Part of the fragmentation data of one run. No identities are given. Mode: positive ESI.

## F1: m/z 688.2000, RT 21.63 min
[
149.0448 33.0
221.0845 39.3
222.0855 18.3
223.0804 27.3
225.0431 22.8
227.0395 19.9
341.0175 33.1
342.0177 35.1
343.0158 100.0
344.0160 42.4
345.0133 41.6
355.0704 21.0
356.0706 21.8
357.0676 59.2
358.0675 23.9
359.0604 26.0
360.0290 18.7
361.0263 62.7
362.0258 25.6
363.0241 25.0
431.0873 32.2
433.0848 24.5
]

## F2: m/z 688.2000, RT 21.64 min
[
223.0986 2.0
341.1108 4.5
342.0002 4.8
343.0342 13.4
344.0952 4.7
344.9784 5.0
355.1317 8.7
356.1371 6.0
357.0671 20.7
358.0411 8.1
359.0732 14.4
361.0964 2.0
429.1032 14.4
430.0996 22.6
431.0561 100.0
432.0592 59.7
433.0589 83.1
446.9575 3.1
448.1333 2.3
449.0799 2.5
655.0204 3.3
671.1843 4.0
]

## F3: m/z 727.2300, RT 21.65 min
[
335.2397 7.5
423.2366 9.7
453.4484 10.5
499.3195 12.7
500.1379 15.9
509.3190 9.4
510.6921 8.3
538.9032 8.2
593.4489 20.7
662.1501 10.5
667.7601 11.5
669.4709 20.1
681.9706 13.3
682.6168 10.0
683.5496 37.8
685.6331 8.6
691.6030 30.2
698.5765 31.9
709.4127 35.5
710.0952 8.1
710.7176 100.0
719.5993 11.9
]

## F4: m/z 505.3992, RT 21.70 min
[
220.9705 8.0
335.2762 6.6
379.3264 7.9
389.2672 8.5
393.3832 6.7
417.3258 6.1
419.2477 6.7
420.2517 6.8
421.3952 8.9
428.3878 5.0
431.2980 5.2
437.3135 4.8
445.1447 18.1
446.0782 7.2
447.1982 25.4
463.4193 5.3
469.1823 5.5
487.4292 42.8
488.4379 25.4
496.9072 45.6
497.6009 17.0
505.3920 100.0
]

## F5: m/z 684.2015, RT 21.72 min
[
147.0654 8.8
149.0447 25.8
167.0552 1.9
207.0320 8.9
221.0842 43.2
223.0634 6.4
225.0426 22.3
239.0950 10.1
266.9990 9.0
281.0510 16.4
285.0095 13.9
295.1022 2.6
299.0612 10.3
324.9879 2.6
341.0176 100.0
355.0695 61.0
359.0281 61.1
400.9843 15.9
415.0352 2.9
418.9957 3.6
429.0883 34.1
475.0031 6.4
]

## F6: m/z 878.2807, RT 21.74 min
[
237.0454 16.4
300.0772 1.1
311.1401 2.5
355.1564 1.6
371.1258 1.1
445.1492 1.0
459.1511 1.3
478.4229 1.5
506.4126 1.8
533.1495 2.8
534.3774 1.6
607.1602 4.0
681.2512 1.1
810.7539 1.2
818.6348 4.0
819.6215 1.9
820.7845 1.0
828.3331 9.1
829.2817 100.0
860.7006 1.3
]

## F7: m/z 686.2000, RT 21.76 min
[
147.0652 17.0
149.0447 39.4
207.0329 13.0
221.0842 65.5
222.0841 14.3
223.0785 19.0
225.0428 28.8
281.0517 18.5
283.0484 13.7
285.0104 16.9
341.0179 77.4
342.0183 49.9
343.0155 100.0
355.0696 49.2
356.0709 28.7
357.0679 60.0
359.0288 50.7
360.0299 28.8
361.0261 66.3
402.9821 19.2
429.0893 25.0
431.0859 43.7
]

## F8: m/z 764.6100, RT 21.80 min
[
184.0405 100.0
185.0446 26.3
186.0242 8.6
746.5628 2.2
]

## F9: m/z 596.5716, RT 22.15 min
[
112.9082 87.4
151.8443 100.0
154.1291 80.5
216.2323 94.4
291.0324 93.3
344.1900 87.1
437.0063 86.8
460.9577 95.2
546.4560 91.3
550.0805 92.3
]

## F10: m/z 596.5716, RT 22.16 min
[
275.1363 13.9
315.2614 9.3
338.3690 11.8
379.3252 11.1
383.8327 8.4
467.5042 34.9
491.9037 10.4
498.1876 8.6
511.3050 12.1
522.7474 19.6
523.5095 55.9
536.2434 48.4
537.3770 38.1
538.4714 36.5
539.2984 11.9
549.8152 9.7
553.5963 10.2
560.3774 10.2
561.6558 10.5
577.4510 21.7
578.4307 59.8
579.4664 100.0
]

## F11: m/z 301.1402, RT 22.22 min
[
95.0254 3.9
145.0841 4.3
193.1950 4.6
201.1597 4.0
238.2455 3.8
240.2339 47.5
241.0697 8.1
242.1307 4.4
243.0992 9.7
245.0909 9.9
255.1425 15.5
283.3276 100.0
284.3161 41.3
]

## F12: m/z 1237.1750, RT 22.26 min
[
865.0181 1.4
1013.0748 1.8
1027.1166 6.2
1028.8058 1.6
1100.1918 5.9
1101.1135 38.4
1114.9365 39.6
1115.7642 1.7
1129.4331 2.4
1130.4575 16.7
1131.1753 46.8
1149.0885 2.2
1152.8490 1.4
1188.4071 9.2
1189.0742 100.0
1189.8979 1.6
1201.9769 1.8
1203.0870 33.8
1204.2454 4.3
1205.2278 20.8
1220.0326 7.6
1221.0332 48.3
]

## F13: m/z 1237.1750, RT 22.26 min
[
938.0331 2.4
1012.0029 3.9
1025.3293 3.4
1026.2833 4.4
1098.5619 1.8
1099.2466 5.0
1100.0945 33.3
1113.0345 5.2
1114.0651 38.1
1120.9095 2.2
1129.2955 14.1
1130.1145 62.3
1187.1437 14.4
1188.1749 100.0
1194.7075 2.4
1199.0597 1.8
1201.5466 2.4
1202.2474 39.2
1203.4359 10.1
1204.1251 21.4
1219.3282 16.6
1220.1368 36.1
]

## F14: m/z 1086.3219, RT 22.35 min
[
299.2573 14.1
429.2079 21.3
502.9161 18.2
504.1708 28.4
691.3499 15.2
758.8620 19.6
791.6774 50.2
795.1330 39.8
895.4315 16.8
955.9615 17.3
984.4883 29.1
1002.8304 100.0
1011.7770 27.9
1027.7589 57.8
1029.6813 53.5
1030.3027 19.8
1035.8463 20.9
1038.4591 66.2
1043.7759 19.3
1051.7683 38.7
1068.9044 26.9
1069.8840 79.3
]

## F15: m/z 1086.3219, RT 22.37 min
[
281.0702 7.5
355.1827 6.4
371.1418 9.0
503.2061 5.7
595.9084 5.3
739.6075 11.1
903.7719 6.0
1000.0032 9.1
1000.8840 13.2
1004.6331 10.5
1008.2753 6.3
1023.9133 6.9
1026.4692 13.6
1028.7091 100.0
1029.9452 6.0
1037.2025 18.6
1038.7046 5.2
1042.9785 8.6
1048.2169 9.4
1050.9847 23.6
1068.0945 16.8
1069.1382 26.6
]

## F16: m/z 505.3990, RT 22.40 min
[
253.0960 16.5
281.9832 9.0
283.0175 12.2
295.2989 8.7
361.1590 9.6
379.4108 8.8
388.7671 13.1
391.2388 11.6
417.2413 22.2
421.0959 12.3
431.2906 10.0
445.2209 41.0
446.3306 15.7
447.2612 22.4
459.2926 14.8
461.7842 13.7
468.9442 18.3
475.0146 8.9
487.4823 100.0
488.3404 78.1
496.9614 55.7
497.7741 12.8
]

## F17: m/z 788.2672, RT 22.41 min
[
124.8561 1.0
124.9998 2.1
163.0597 1.4
184.0731 100.0
185.0771 1.3
221.0849 2.1
223.0637 1.6
225.0439 1.3
237.0793 87.6
250.1554 1.1
275.1041 1.0
295.0990 1.2
311.0981 3.3
353.8638 1.1
653.3479 1.1
664.6104 1.6
]

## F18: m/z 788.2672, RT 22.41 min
[
184.0462 36.5
207.0717 8.3
221.0319 1.4
223.1049 2.8
237.0368 100.0
267.0354 2.0
281.0504 1.9
295.0236 1.5
311.0753 15.6
355.0528 9.4
371.0518 11.4
385.0697 5.5
429.0990 4.0
445.0870 7.6
459.0984 8.3
519.1028 2.6
533.1418 5.8
607.2117 4.2
664.7164 3.4
681.2562 3.9
769.7618 5.7
770.8191 2.8
]

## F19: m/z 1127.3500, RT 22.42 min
[
509.2726 20.5
637.1779 19.1
638.2217 32.6
675.3240 22.2
757.4241 21.1
817.5373 20.2
876.8779 24.0
889.7637 18.2
897.2114 19.8
943.8115 43.4
991.5889 23.4
1011.6855 79.1
1013.6388 23.2
1039.1547 61.5
1042.5624 57.1
1062.4396 21.3
1068.1016 21.2
1068.7797 81.4
1069.7074 95.7
1091.1486 51.3
1108.7177 82.2
1109.7876 100.0
]

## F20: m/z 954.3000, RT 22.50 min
[
149.0450 1.3
163.0604 4.4
207.0316 1.1
207.0687 2.9
221.0844 1.2
223.0637 4.5
224.0640 1.0
225.0441 1.4
237.0793 100.0
238.0797 25.2
239.0757 19.3
281.0509 1.5
311.0978 5.6
312.0991 1.6
313.0961 1.6
]

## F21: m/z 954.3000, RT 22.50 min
[
237.0891 10.7
238.0920 3.0
239.0571 2.2
311.1434 1.7
607.2047 1.1
608.1863 1.2
609.2167 1.5
681.2820 1.1
682.2943 1.4
683.2450 3.7
903.1921 3.0
904.3352 25.4
905.2946 100.0
]

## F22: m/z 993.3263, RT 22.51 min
[
93.9007 5.9
103.8909 5.5
124.9459 4.8
149.0465 14.0
184.0734 100.0
221.0837 7.0
265.1040 6.0
304.2226 5.3
345.8751 5.9
375.2776 5.0
522.2812 6.0
594.9281 6.8
716.1475 6.3
728.9238 11.8
753.3904 5.6
807.1365 6.2
]

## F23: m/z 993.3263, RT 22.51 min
[
221.0004 6.3
583.5818 5.7
623.1425 4.3
739.4766 22.4
740.6210 6.0
795.9766 4.2
817.0778 9.6
830.8829 26.1
853.0689 4.7
905.0564 100.0
906.4455 3.7
907.8085 15.5
908.6482 6.3
930.7172 3.9
932.9235 4.9
933.7931 8.9
934.7327 9.8
935.5901 21.8
956.4758 5.8
974.6404 6.9
975.6304 16.6
976.7808 5.9
]

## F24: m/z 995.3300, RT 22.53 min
[
469.4081 7.0
584.5452 5.7
721.4398 6.6
727.4009 5.3
731.1488 5.9
741.5992 25.2
742.3091 5.4
794.7240 6.4
819.1317 14.9
831.8511 8.7
833.1462 35.6
844.7892 5.0
851.6024 9.0
879.5341 7.4
906.6511 33.2
907.2706 100.0
908.2872 13.1
910.6177 12.4
935.8424 6.6
936.5976 8.2
941.3706 6.3
977.9118 8.4
]

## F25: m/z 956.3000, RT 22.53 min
[
120.9660 1.2
149.0446 1.6
163.0605 3.9
164.0598 1.2
165.0569 1.3
207.0311 1.5
207.0681 3.1
208.0652 1.2
223.0643 4.8
224.0644 1.5
225.0575 1.6
237.0793 100.0
238.0798 40.4
239.0757 45.7
240.0765 9.0
241.0730 2.7
311.0974 4.1
312.0982 3.2
313.0950 2.6
374.2062 2.1
605.4935 1.7
703.4676 1.4
]

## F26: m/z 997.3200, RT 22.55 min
[
743.4451 6.6
775.2549 7.1
794.6602 14.4
795.9473 8.2
796.7628 6.7
820.9358 9.6
821.7288 7.5
834.9972 9.0
854.6843 5.9
879.5863 6.9
880.6719 6.2
907.3209 14.0
908.1158 23.9
909.0984 100.0
912.5223 14.6
937.6076 7.4
938.6793 9.6
939.4666 6.0
961.7024 10.9
978.8203 8.5
979.5401 9.7
990.5084 5.9
]

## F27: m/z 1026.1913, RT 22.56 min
[
147.0656 23.5
149.0448 59.7
221.0844 48.5
225.0428 16.3
239.0949 12.2
281.0509 18.7
299.0615 11.5
326.9650 6.4
341.0177 14.6
344.9766 7.2
355.0697 6.5
359.0282 9.6
400.9846 27.7
460.9512 30.5
475.0036 10.7
534.9706 32.5
594.9368 46.4
608.9879 13.5
654.9030 29.8
668.9554 17.5
728.9224 100.0
742.9748 25.8
]

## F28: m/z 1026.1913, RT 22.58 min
[
831.0076 2.0
905.0420 19.4
919.1576 1.6
991.6081 1.4
993.0764 100.0
1008.3296 3.7
1009.1224 18.1
]

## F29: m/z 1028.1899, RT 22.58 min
[
147.0655 30.5
149.0447 88.0
221.0844 53.2
222.0848 13.9
225.0435 16.6
239.0955 13.8
281.0510 15.2
400.9843 20.3
402.9827 15.1
460.9509 25.5
461.9509 13.3
462.9474 15.7
534.9695 20.2
536.9680 18.1
594.9371 19.8
595.9396 20.8
596.9356 35.1
656.9028 27.9
728.9230 28.9
729.9245 37.1
730.9206 100.0
744.9745 22.3
]

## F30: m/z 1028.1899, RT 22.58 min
[
833.1932 1.8
905.2568 1.3
906.2806 3.2
907.1393 17.3
920.9828 1.8
993.5125 1.8
995.0740 100.0
995.8337 2.0
1010.3672 5.7
1011.2089 18.8
]

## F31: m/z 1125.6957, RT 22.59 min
[
742.5490 1.1
795.7415 1.2
843.4696 1.7
899.5670 31.5
955.4807 100.0
956.3157 3.2
957.1604 1.4
1005.2901 1.7
1005.9360 1.4
1011.6039 95.7
1012.3798 1.3
1040.9843 2.0
1065.4946 1.7
1066.3558 1.6
1067.6691 37.4
1068.6854 1.7
1075.0513 2.6
1082.8118 1.0
1107.8151 2.8
1123.8732 1.1
]

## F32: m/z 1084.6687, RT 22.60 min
[
741.7316 1.1
832.6140 1.8
999.6417 6.5
1011.5846 19.4
1024.7614 1.4
1034.7780 1.0
1066.3719 2.4
1067.6464 100.0
1068.2848 2.5
1069.1029 1.2
1069.8931 1.7
]

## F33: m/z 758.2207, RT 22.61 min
[
147.0656 19.7
149.0448 51.9
167.0554 5.1
207.0323 9.9
221.0844 46.0
223.0639 3.6
225.0429 23.8
239.0951 11.2
266.9990 6.8
281.0512 100.0
285.0098 9.7
299.0616 57.1
326.9656 12.3
341.0179 70.5
344.9764 12.8
355.0699 43.2
359.0285 42.4
400.9847 5.4
415.0366 53.7
429.0887 16.6
475.0035 7.3
503.1078 4.0
]

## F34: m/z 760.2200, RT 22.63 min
[
147.0656 26.4
149.0448 71.8
221.0844 53.6
225.0428 28.6
281.0512 100.0
282.0517 42.7
283.0483 31.7
299.0616 57.0
300.0622 24.3
301.0592 17.4
341.0179 58.4
342.0183 34.1
343.0158 32.6
355.0698 33.0
356.0705 23.0
357.0677 20.7
359.0284 36.5
360.0291 20.5
361.0262 21.5
415.0367 33.2
416.0374 29.1
417.0347 32.1
]

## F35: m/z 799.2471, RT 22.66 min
[
106.0407 1.7
116.8455 1.6
124.9996 4.0
153.0937 1.8
184.0732 100.0
226.7958 1.7
270.2039 1.5
277.2673 1.6
515.7034 1.8
517.6055 1.8
602.2264 1.8
629.1119 1.9
]

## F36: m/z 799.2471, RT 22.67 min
[
184.0914 100.0
185.1554 1.3
480.3673 1.5
547.4080 5.2
693.8677 1.2
739.7017 15.1
740.6866 2.4
741.6193 1.7
763.5532 1.3
769.8289 2.2
781.8193 16.0
782.6458 1.9
]

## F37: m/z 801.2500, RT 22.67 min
[
184.0919 100.0
185.1455 11.1
198.1550 35.1
199.0161 3.2
271.3190 3.0
475.2917 2.6
531.5038 2.1
547.5181 2.8
548.2512 3.3
549.3663 6.4
563.4299 3.6
564.2776 3.2
577.4926 2.2
587.5325 3.7
716.4907 1.9
741.0388 4.4
741.7350 2.8
743.5131 3.4
773.6517 1.5
774.6383 1.5
782.8843 9.5
783.6933 6.2
]

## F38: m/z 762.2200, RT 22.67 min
[
147.0656 36.5
149.0447 100.0
151.0414 27.3
221.0843 59.0
222.0850 24.5
223.0805 37.0
225.0428 26.3
281.0511 83.2
282.0514 62.4
283.0483 80.6
299.0615 45.0
300.0623 39.0
301.0587 49.4
341.0177 42.2
342.0183 39.7
343.0157 65.3
344.0156 35.5
357.0680 34.3
359.0293 23.4
361.0264 44.8
417.0338 50.2
418.0356 27.7
]

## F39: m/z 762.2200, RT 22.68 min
[
281.0668 73.4
282.0906 58.7
283.0605 89.0
284.0719 30.1
285.0541 13.4
299.0087 12.2
301.1104 12.9
343.0723 17.1
356.0919 10.4
357.1284 16.7
429.1287 21.7
430.1060 26.4
431.1227 59.6
432.1373 34.5
433.1477 21.2
503.1878 17.6
504.1532 37.8
505.1468 100.0
506.1547 83.5
507.1423 78.7
638.6706 10.1
745.2705 8.8
]

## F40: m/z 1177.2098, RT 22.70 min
[
818.9122 2.8
832.9517 2.9
950.9184 2.2
953.0827 3.6
965.0725 2.6
966.5381 2.5
967.1744 12.4
1038.8383 2.8
1040.0286 6.7
1041.0787 33.7
1055.0066 12.4
1070.2905 2.4
1071.1010 7.5
1093.8763 3.0
1120.7209 4.8
1129.0404 59.3
1141.8687 4.1
1143.0817 100.0
1144.1129 2.8
1145.1364 7.2
1160.0078 5.6
1161.0933 16.3
]

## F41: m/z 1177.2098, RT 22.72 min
[
509.2366 3.9
684.0280 4.1
817.3492 3.9
951.1099 4.0
952.0798 7.0
965.2082 3.9
966.1896 21.7
1039.1685 6.8
1040.1184 54.8
1053.6764 7.5
1054.3853 15.2
1070.2715 7.0
1091.5862 4.0
1092.5768 7.2
1120.6686 3.7
1127.5668 10.6
1128.2266 49.5
1141.5072 27.7
1142.2734 100.0
1144.2899 9.1
1159.3918 5.7
1160.3054 15.8
]

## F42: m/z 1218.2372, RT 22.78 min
[
504.3986 5.7
513.3520 4.2
569.3138 7.8
575.4672 9.1
593.2069 100.0
594.0031 10.5
815.6254 3.9
944.5474 3.4
962.4823 3.3
980.7752 3.3
987.8018 4.1
1056.7462 6.8
1075.5974 4.0
1076.6566 4.6
1133.7537 3.7
1134.6047 7.2
1159.8955 3.8
1160.9248 6.8
1183.5482 6.5
1199.8462 3.7
1200.8004 11.0
1201.8024 13.2
]

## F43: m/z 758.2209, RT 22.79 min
[
147.0657 19.6
149.0448 52.0
167.0553 5.1
207.0323 11.2
221.0844 44.8
225.0428 23.3
239.0949 11.8
266.9992 7.0
281.0512 100.0
285.0099 10.6
295.1029 3.2
299.0616 61.1
326.9655 13.5
341.0179 65.5
344.9762 11.2
355.0697 44.6
359.0286 41.3
400.9844 5.1
415.0366 52.2
429.0887 17.0
475.0031 6.8
503.1081 3.7
]

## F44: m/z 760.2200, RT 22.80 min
[
147.0656 26.8
149.0448 73.7
184.0729 28.1
221.0844 52.8
225.0428 27.0
281.0511 100.0
282.0518 35.5
283.0482 36.8
299.0617 61.3
300.0613 27.7
301.0589 25.1
341.0178 57.7
342.0186 29.6
343.0158 40.9
355.0699 31.6
356.0697 18.7
357.0684 23.0
359.0283 35.7
361.0264 21.7
415.0363 29.9
416.0368 25.4
417.0348 40.2
]

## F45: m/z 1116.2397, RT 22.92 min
[
533.2425 57.4
651.6488 25.7
781.9465 21.9
797.6468 30.0
825.5870 74.1
826.5809 87.6
827.4964 24.3
979.0394 50.7
983.9224 34.9
993.2109 44.8
1026.1396 28.6
1031.5072 22.4
1055.9691 36.0
1057.7578 27.8
1066.7312 28.8
1067.3331 51.2
1074.9399 31.4
1076.8632 23.8
1081.2278 25.2
1082.6080 25.8
1097.8463 46.5
1099.1877 100.0
]

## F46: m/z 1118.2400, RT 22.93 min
[
671.1556 44.6
801.5927 23.9
825.6193 27.5
826.6569 92.9
827.4946 26.1
870.7198 21.8
878.5294 25.7
907.2308 44.9
908.0492 26.2
981.1376 33.6
995.2316 27.4
1027.7134 22.7
1029.9688 21.1
1033.8160 72.8
1056.6943 40.7
1069.2258 92.1
1075.2278 42.1
1075.9404 84.0
1080.6849 44.9
1100.6736 60.8
1101.3286 100.0
1102.0483 26.3
]

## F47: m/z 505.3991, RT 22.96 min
[
235.1380 6.5
253.0868 6.4
283.0007 10.5
375.2043 5.4
385.3824 10.4
403.2000 4.3
407.2476 100.0
408.3282 21.0
417.2152 9.5
430.4969 7.4
444.6630 5.6
445.4214 8.6
447.2556 11.4
448.0806 4.1
459.0110 4.2
459.7740 4.8
469.3609 5.1
487.2120 41.8
488.2121 28.6
491.9332 5.0
497.1440 25.5
505.4063 89.9
]

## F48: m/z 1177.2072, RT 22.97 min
[
509.2275 53.1
557.9854 11.0
597.3277 17.1
678.3642 12.6
835.9420 13.1
838.8785 13.1
940.7681 15.9
988.1148 11.0
989.7263 15.5
1001.7855 12.3
1022.8904 18.2
1026.3784 15.9
1040.8575 42.0
1062.2235 39.1
1063.0087 20.7
1071.3153 11.0
1092.7394 20.3
1104.0801 12.3
1117.8303 15.3
1120.2360 22.4
1141.0056 17.9
1161.0457 100.0
]

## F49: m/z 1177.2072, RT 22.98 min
[
509.3091 7.4
827.6207 4.2
835.5516 5.5
840.8349 3.8
966.3669 6.5
1012.4332 6.4
1034.8080 6.8
1040.0713 4.0
1044.6361 5.0
1045.7758 4.1
1075.8379 7.5
1090.6084 7.9
1091.6899 100.0
1092.6576 36.1
1095.0073 4.5
1117.0614 6.9
1118.0267 13.1
1119.5952 10.4
1141.9364 4.3
1149.7841 4.2
1159.9321 15.6
1161.2168 3.6
]

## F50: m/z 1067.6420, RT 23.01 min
[
92.9890 1.2
214.9916 1.2
251.7530 1.3
412.0087 1.1
618.7307 1.1
718.2096 1.2
731.2851 1.4
787.3293 17.7
839.7908 1.3
843.3925 86.3
877.0449 1.3
899.4548 100.0
955.5170 96.5
1011.5806 18.8
1067.6534 1.8
]

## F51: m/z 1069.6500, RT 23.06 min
[
787.3314 1.5
788.3338 8.3
789.3384 8.2
843.3951 5.6
844.3981 33.4
845.4015 55.1
899.4609 4.2
900.4606 34.0
901.4629 82.9
955.5234 1.4
956.5242 24.2
957.5253 100.0
1012.5904 2.4
1013.5895 19.7
1069.6484 1.3
]

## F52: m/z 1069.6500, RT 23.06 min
[
956.6042 4.2
957.5703 15.0
1012.9670 25.7
1013.6429 100.0
1014.4620 2.5
]

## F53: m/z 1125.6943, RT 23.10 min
[
635.6781 4.2
771.6599 7.4
772.5452 4.2
779.3550 3.7
781.6894 4.6
798.7590 4.8
835.8179 6.9
836.8102 3.7
870.7860 3.8
1011.4921 4.2
1038.7977 4.0
1040.8779 11.8
1065.5298 8.1
1066.5864 8.2
1067.8019 100.0
1069.5302 6.4
1089.6667 12.9
1091.0361 5.5
1094.2169 5.1
1107.0687 13.3
1107.8938 22.6
1108.9897 6.1
]

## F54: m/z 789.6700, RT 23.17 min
[
184.0797 100.0
185.0045 24.9
186.0253 9.0
729.7443 1.2
732.3745 1.4
733.2917 7.8
771.6735 24.8
]

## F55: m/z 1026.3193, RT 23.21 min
[
237.1215 12.9
311.0970 2.3
355.0823 1.2
371.0959 1.1
533.0336 1.2
607.1376 2.0
681.2189 3.5
755.1728 7.4
976.6540 30.5
977.2964 100.0
977.9271 2.1
]

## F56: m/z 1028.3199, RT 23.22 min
[
149.0443 1.4
163.0604 3.9
207.0328 1.3
207.0687 3.8
221.0839 1.6
223.0638 5.6
224.0640 1.3
225.0432 1.8
237.0794 100.0
238.0799 22.5
239.0758 14.3
281.0500 1.8
299.0618 1.2
311.0980 5.0
312.0990 1.7
313.0956 1.3
355.0679 1.3
]

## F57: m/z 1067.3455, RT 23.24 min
[
802.6746 1.1
955.5987 14.1
1011.6874 100.0
1012.7758 2.4
1048.9403 3.1
1049.8997 4.0
]

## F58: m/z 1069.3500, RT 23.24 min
[
369.3327 3.4
667.4182 2.5
724.4874 1.7
774.8471 1.9
787.7231 1.3
835.8151 2.3
855.5319 3.1
892.3444 1.5
957.5881 17.1
1009.8832 13.7
1012.8907 11.6
1013.7654 100.0
1020.6882 5.5
1051.0396 15.4
1064.9674 8.3
]

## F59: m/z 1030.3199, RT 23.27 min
[
149.0452 1.5
163.0605 4.2
165.0569 1.1
207.0317 1.4
207.0693 3.8
208.0675 1.7
209.0654 1.1
221.0835 1.2
223.0643 5.4
224.0637 2.4
225.0599 2.6
237.0795 100.0
238.0797 39.2
239.0759 40.5
240.0770 5.6
241.0714 1.2
281.0522 1.4
311.0974 4.4
312.0998 3.2
313.0964 3.5
]

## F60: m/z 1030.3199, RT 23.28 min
[
237.0641 6.7
238.1061 2.3
239.0385 2.4
683.2183 1.1
685.2151 1.1
757.2101 1.9
758.1553 1.7
759.2719 2.4
978.8165 2.2
979.6251 7.2
980.4573 40.6
981.2365 100.0
]

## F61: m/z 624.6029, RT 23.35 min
[
196.2355 52.2
222.2394 43.9
241.2083 43.8
294.2595 100.0
314.3268 81.2
384.1487 86.6
436.4790 56.5
452.3121 44.0
518.5601 44.3
537.1827 52.8
558.0143 46.6
564.7661 54.2
565.4982 43.9
566.3992 53.6
568.3756 88.4
589.3096 63.8
590.8649 51.8
596.3522 56.4
605.6082 43.1
606.7772 89.5
607.4565 97.5
609.8508 54.2
]

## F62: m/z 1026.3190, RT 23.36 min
[
237.0456 10.5
311.1458 2.2
355.0524 1.2
533.1810 1.0
607.2996 1.2
681.2275 3.1
755.2153 5.2
963.1713 1.1
975.2210 1.1
976.6859 27.1
977.3034 100.0
]

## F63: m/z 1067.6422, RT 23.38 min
[
843.3942 3.6
899.4549 19.8
955.5180 100.0
1011.5826 12.1
]

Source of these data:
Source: Homo sapiens
Acquired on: LTQ Velos ETD
Preparation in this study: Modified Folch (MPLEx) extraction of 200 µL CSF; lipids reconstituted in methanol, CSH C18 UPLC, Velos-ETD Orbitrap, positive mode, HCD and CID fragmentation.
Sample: material: cerebrospinal fluid; method: lipidomics LC-MS/MS positive mode; clinical group: reference population (no known metabolic disease)
Study: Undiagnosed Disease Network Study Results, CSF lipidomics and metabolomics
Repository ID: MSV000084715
